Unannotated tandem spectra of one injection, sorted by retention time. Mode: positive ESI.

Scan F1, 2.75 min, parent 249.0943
m/z (Th)	I(rel) (%)
86.869	66
128.071	72
129.075	67
130.063	66
132.059	68
141.067	68
143.044	59
143.107	63
147.054	64
148.050	62
159.085	67
161.102	70
163.114	58
167.113	70
204.087	61
206.100	67
213.114	100
213.145	64
217.093	67
221.080	61
230.977	64
231.126	63

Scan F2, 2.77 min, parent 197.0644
m/z (Th)	I(rel) (%)
93.069	91
119.045	35
142.984	63
151.043	74
169.085	63
187.077	72
192.029	63
195.035	77
195.097	67
195.119	100

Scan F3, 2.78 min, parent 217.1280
m/z (Th)	I(rel) (%)
102.928	79
115.057	89
125.098	91
129.074	57
130.088	70
131.078	80
141.075	54
145.929	70
157.088	82
161.205	84
174.066	79
176.192	32
181.083	46
186.070	70
187.077	68
189.095	29
193.039	70
200.082	63
201.092	64
209.192	75
212.109	77
213.052	100

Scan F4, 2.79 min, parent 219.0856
m/z (Th)	I(rel) (%)
80.938	48
114.998	53
128.060	47
129.071	74
130.050	40
130.080	58
131.053	100
144.849	50
155.146	48
158.070	49
173.065	64
174.074	48
179.107	49
185.128	61
189.056	41
189.092	84
191.114	41
201.096	49
202.100	58
203.077	54
203.128	47
217.150	49

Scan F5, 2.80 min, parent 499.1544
m/z (Th)	I(rel) (%)
93.050	75
123.045	61
137.022	55
139.038	56
159.092	58
181.050	55
201.012	63
207.107	57
208.113	55
211.938	74
240.122	60
257.147	60
267.157	100
268.165	83
269.137	65
296.099	63
448.044	57
478.293	61
492.468	56
496.284	62
496.775	63
497.307	55

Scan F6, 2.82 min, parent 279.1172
m/z (Th)	I(rel) (%)
104.064	52
109.104	59
116.060	63
121.104	51
153.073	53
165.076	56
171.083	45
191.062	52
197.045	59
205.087	65
207.116	54
211.074	100
214.111	45
215.064	49
225.093	63
233.075	66
237.089	99
258.090	45
263.127	46
267.097	52
277.116	81
277.212	51

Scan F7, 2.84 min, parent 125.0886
m/z (Th)	I(rel) (%)
108.048	60
123.084	100
123.100	95

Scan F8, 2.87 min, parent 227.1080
m/z (Th)	I(rel) (%)
97.068	50
100.961	67
110.121	44
121.104	49
123.081	41
133.105	49
145.110	46
147.117	81
149.103	100
166.959	48
174.103	44
181.051	41
181.091	46
181.113	40
194.089	47
207.104	43
207.134	41
209.085	46
209.157	94
215.128	54
225.098	48
225.138	44

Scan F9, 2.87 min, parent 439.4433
m/z (Th)	I(rel) (%)
109.977	64
120.081	68
130.088	83
161.089	69
187.110	65
221.080	69
253.091	64
253.154	77
312.112	69
357.000	78
380.225	77
391.145	71
399.940	69
420.240	75
423.883	74
429.713	65
430.474	87
430.720	84
434.989	78
435.227	100
435.728	99
437.268	66

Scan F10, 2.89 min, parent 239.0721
m/z (Th)	I(rel) (%)
91.060	62
99.044	47
103.001	61
121.086	49
125.102	100
127.094	61
159.137	56
167.072	45
170.981	46
181.082	53
188.127	56
189.105	53
195.102	53
201.015	53
212.071	49
219.106	56
220.105	57
223.162	47
223.225	46
234.978	54
236.273	57
237.111	74

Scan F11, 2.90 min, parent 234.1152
m/z (Th)	I(rel) (%)
116.991	31
130.086	43
136.990	25
155.069	29
159.075	29
169.131	38
173.080	38
175.068	36
189.051	23
190.073	42
191.067	38
192.987	29
199.098	40
203.080	39
203.103	23
206.080	39
207.050	26
216.099	41
217.110	100
219.070	31
219.111	43
228.161	36

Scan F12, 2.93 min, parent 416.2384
m/z (Th)	I(rel) (%)
127.042	42
132.094	49
159.087	42
160.141	87
181.049	100
213.163	50
215.073	45
228.182	50
234.128	48
277.060	46
292.062	49
310.205	62
310.686	44
311.093	45
337.125	58
376.216	44
397.181	43
409.200	43
413.269	49
413.879	54
413.964	64
414.061	43

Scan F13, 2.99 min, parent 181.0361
m/z (Th)	I(rel) (%)
97.033	70
108.023	100
114.938	70
135.061	77
135.082	83
141.958	58

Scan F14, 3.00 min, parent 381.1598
m/z (Th)	I(rel) (%)
145.835	65
161.097	58
181.054	56
183.106	54
219.073	60
221.083	58
222.082	57
241.092	57
247.130	58
251.135	62
253.047	53
285.192	56
298.120	56
307.823	72
319.123	54
333.127	57
361.134	80
361.221	60
361.277	67
378.168	62
379.233	100
379.388	72

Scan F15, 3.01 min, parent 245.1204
m/z (Th)	I(rel) (%)
117.071	21
125.065	19
125.099	14
125.892	16
148.123	11
163.109	21
171.104	100
171.122	26
185.052	23
203.012	21
207.101	14
207.141	22
208.139	23
209.151	17
212.129	16
224.747	24
227.130	20
228.119	14
229.118	7
242.249	21
243.033	25
243.123	14

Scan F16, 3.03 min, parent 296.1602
m/z (Th)	I(rel) (%)
79.003	60
95.057	59
109.062	74
120.896	69
133.093	60
134.094	62
139.078	60
155.090	71
169.054	77
177.115	100
188.073	62
202.105	69
211.096	66
211.139	86
239.233	59
244.079	71
250.158	63
255.074	79
279.136	97
280.136	66
281.276	75
294.141	77

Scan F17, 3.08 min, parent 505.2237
m/z (Th)	I(rel) (%)
109.102	19
121.106	13
135.118	41
151.036	13
158.814	13
197.045	12
206.017	13
211.171	100
212.173	17
225.159	13
227.182	14
267.166	24
283.842	12
285.127	20
287.897	12
323.078	12
347.160	12
471.311	12
472.876	13
476.493	12
496.504	17
496.540	13

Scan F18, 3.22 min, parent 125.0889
m/z (Th)	I(rel) (%)
107.088	100
123.012	77

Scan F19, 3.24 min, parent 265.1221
m/z (Th)	I(rel) (%)
95.051	38
104.972	30
130.045	38
141.101	32
143.084	32
144.057	35
155.113	29
167.121	34
168.110	35
170.075	45
173.091	30
196.004	38
209.118	100
210.085	36
213.131	32
225.102	30
225.156	30
235.115	41
235.137	32
249.150	31
249.262	36
263.126	57

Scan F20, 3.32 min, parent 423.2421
m/z (Th)	I(rel) (%)
109.104	15
149.095	16
193.084	22
205.093	17
210.115	22
211.090	15
218.090	16
232.133	16
253.006	15
254.139	15
313.210	16
325.084	17
375.205	19
398.131	14
402.791	15
406.244	36
414.763	100
415.262	19
417.236	94
417.737	38
421.219	26
421.706	14

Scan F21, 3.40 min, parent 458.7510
m/z (Th)	I(rel) (%)
177.116	55
195.116	31
200.135	31
221.136	30
232.128	33
243.152	31
254.142	65
274.182	35
276.160	36
280.136	30
287.182	31
345.150	30
355.997	31
428.773	30
439.246	37
445.239	35
450.170	31
450.273	100
451.272	37
453.063	37
457.114	34
457.241	48

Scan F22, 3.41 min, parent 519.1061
m/z (Th)	I(rel) (%)
144.067	66
148.052	63
151.041	67
192.146	61
203.142	64
209.088	62
212.097	63
227.152	67
307.111	74
307.176	83
309.158	63
330.109	64
343.163	59
348.114	59
369.116	66
386.198	71
422.859	78
451.252	61
475.121	66
483.228	63
484.813	67
517.516	100

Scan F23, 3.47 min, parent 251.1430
m/z (Th)	I(rel) (%)
95.088	19
125.098	74
127.051	93
139.113	97
143.127	69
152.021	57
173.099	53
175.081	38
192.054	100
193.075	67
202.080	76
203.071	71
203.097	74
205.030	53
210.971	26
211.903	69
213.125	21
225.096	45
229.085	62
231.056	81
233.069	48
249.153	84

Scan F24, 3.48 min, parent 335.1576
m/z (Th)	I(rel) (%)
115.060	59
121.071	70
142.070	66
151.014	64
159.067	61
160.058	71
163.043	94
167.072	100
220.096	59
221.085	61
225.081	80
244.151	60
252.089	61
258.128	59
261.143	64
274.063	80
278.065	76
279.114	63
283.105	57
317.164	60
317.227	60
333.161	57

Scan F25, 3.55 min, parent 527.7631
m/z (Th)	I(rel) (%)
112.080	53
199.126	55
209.078	66
215.140	56
230.152	65
243.155	56
250.092	56
276.156	58
289.114	78
295.699	57
303.100	58
337.133	53
343.108	59
365.112	65
452.970	56
466.119	60
481.808	60
505.270	54
525.243	54
525.328	100
525.976	74
526.091	54

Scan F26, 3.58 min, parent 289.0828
m/z (Th)	I(rel) (%)
105.067	72
169.090	65
191.103	86
193.103	39
198.066	68
198.122	98
202.119	100
217.174	74
219.046	47
229.103	61
233.033	51
233.154	75
249.155	86
252.974	65
255.176	49
263.072	79
269.193	49
271.113	81
273.221	77
287.096	100

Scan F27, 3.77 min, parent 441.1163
m/z (Th)	I(rel) (%)
124.083	35
133.088	35
157.100	36
159.105	31
167.108	29
177.123	40
199.129	38
218.075	30
233.091	34
241.150	33
243.061	31
245.110	29
254.169	29
256.969	33
259.092	31
303.114	33
351.979	31
404.231	31
404.263	39
407.199	38
411.122	31
439.232	100

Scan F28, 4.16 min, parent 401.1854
m/z (Th)	I(rel) (%)
103.969	74
135.082	71
157.073	80
165.018	100
167.137	84
175.097	74
179.080	86
191.070	86
192.076	96
233.094	76
265.143	78
267.188	80
296.062	80
319.657	74
321.167	78
340.096	71
350.059	86
357.162	76
363.209	74
383.192	76
384.221	74
390.658	94

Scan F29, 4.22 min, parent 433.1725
m/z (Th)	I(rel) (%)
101.061	62
111.048	39
137.062	49
152.053	34
155.089	29
165.090	35
174.897	29
183.143	30
207.033	28
227.122	78
227.155	46
235.787	30
243.135	52
261.148	29
319.158	40
360.260	42
380.066	35
392.122	29
401.217	41
411.021	29
413.217	100
414.216	36

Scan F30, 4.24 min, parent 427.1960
m/z (Th)	I(rel) (%)
145.024	54
146.035	48
195.102	57
209.151	57
221.139	56
249.165	66
268.041	60
313.187	58
333.238	51
343.071	49
347.238	54
354.133	62
355.265	51
361.186	50
373.192	53
376.069	56
379.229	76
385.186	54
391.256	49
394.119	50
409.244	59
425.250	100

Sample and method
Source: Homo sapiens
Instrument: maXis
This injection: material: skin swab; method: electrospray ionization (positive), C18 reverse phase, maXis Impact; clinical group: healthy; extract: ethanol-water (1:1)
Dataset: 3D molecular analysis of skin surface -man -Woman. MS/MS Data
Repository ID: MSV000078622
